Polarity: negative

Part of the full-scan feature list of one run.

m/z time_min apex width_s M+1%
292.032 5.74 9.4e4 4 -
130.051 5.74 8.0e4 10 -
322.068 5.74 5.1e4 4 -
390.050 5.77 5.2e5 60 -
220.047 5.77 3.1e5 76 -
111.020 5.77 2.2e5 42 -
159.030 5.77 1.7e5 28 -
191.029 5.77 1.6e5 6 -
128.980 5.77 9.5e4 22 -
320.068 5.77 7.9e4 36 -
403.034 5.77 6.1e4 10 -
348.075 5.77 5.4e4 10 -
171.067 5.77 5.2e4 7 -
479.086 5.77 5.1e4 10 -
288.042 5.77 5.0e4 29 -
191.011 5.79 1.8e5 13 -
209.067 5.79 6.6e4 51 -
100.986 5.79 4.8e4 9 -
256.047 5.82 1.2e5 61 -
145.010 5.82 9.5e4 7 -
206.068 5.82 7.5e4 24 -
237.026 5.82 6.0e4 7 -
194.869 5.82 5.9e4 19 -
410.059 5.82 5.0e4 9 -
397.063 5.82 5.0e4 22 -
321.064 5.84 4.4e5 22 -
393.038 5.84 1.8e5 25 -
273.026 5.84 1.3e5 18 -
125.900 5.84 1.0e5 7 -
245.031 5.84 9.7e4 6 -
392.074 5.84 9.4e4 24 -
397.010 5.84 9.3e4 6 -
214.833 5.84 7.9e4 12 -
367.070 5.84 7.8e4 16 -
212.835 5.84 7.8e4 15 -
150.049 5.84 7.5e4 37 -
313.005 5.84 7.2e4 39 -
318.019 5.84 5.9e4 36 -
453.107 5.84 5.0e4 4 -
351.057 5.84 4.5e4 24 -
129.015 5.87 2.1e5 12 -
369.008 5.87 1.8e5 26 -
128.981 5.87 1.6e5 7 -
417.030 5.87 1.5e5 24 -
223.035 5.87 8.7e4 24 -
335.027 5.87 7.3e4 54 -
348.063 5.88 2.0e5 25 -
443.014 5.88 4.8e4 25 -
391.053 5.89 6.4e4 6 -
96.009 5.89 5.1e4 9 -
354.961 5.89 5.0e4 6 -
259.066 5.89 4.8e4 7 -
171.078 5.89 4.2e4 7 -
264.161 5.89 4.2e4 9 -
216.015 5.91 3.7e5 46 -
112.012 5.91 3.0e5 34 -
385.052 5.91 2.1e5 26 26
381.079 5.91 1.6e5 17 23
191.092 5.91 1.3e5 6 -
156.031 5.91 1.1e5 43 -
162.041 5.91 1.1e5 27 -
129.026 5.91 8.9e4 21 -
250.057 5.91 8.2e4 42 -
336.034 5.91 7.8e4 19 -
173.070 5.91 7.2e4 27 -
343.030 5.91 7.0e4 31 -
169.099 5.91 6.0e4 82 -
72.017 5.91 4.7e4 10 -
372.039 5.91 4.6e4 19 -
208.047 5.91 4.6e4 7 -
486.025 5.91 4.4e4 7 -
191.039 5.94 4.2e5 27 -
141.020 5.94 3.1e5 21 -
173.002 5.94 1.2e5 22 -
376.070 5.94 1.2e5 11 -
435.040 5.94 1.1e5 51 -
171.030 5.94 9.8e4 51 -
394.068 5.94 9.1e4 7 -
194.992 5.94 7.3e4 22 -
352.089 5.94 6.0e4 22 -
406.032 5.94 5.6e4 18 -
389.065 5.94 4.7e4 10 -
261.942 5.94 4.5e4 16 -
322.051 5.94 4.5e4 21 -
270.946 5.94 4.3e4 4 -
420.072 5.96 5.1e4 15 28
435.959 5.96 4.3e4 19 -
381.032 5.96 5.6e5 25 12
392.048 5.96 4.1e5 16 -
317.016 5.96 3.8e5 42 -
124.988 5.96 3.4e5 28 -
281.016 5.96 3.2e5 18 9
431.069 5.96 3.1e5 22 11
382.064 5.96 2.5e5 24 -
219.015 5.96 2.4e5 36 -
116.983 5.96 1.9e5 33 -
287.005 5.96 1.8e5 13 -
319.032 5.96 1.8e5 36 19
293.052 5.96 1.6e5 55 -
406.044 5.96 1.5e5 81 -
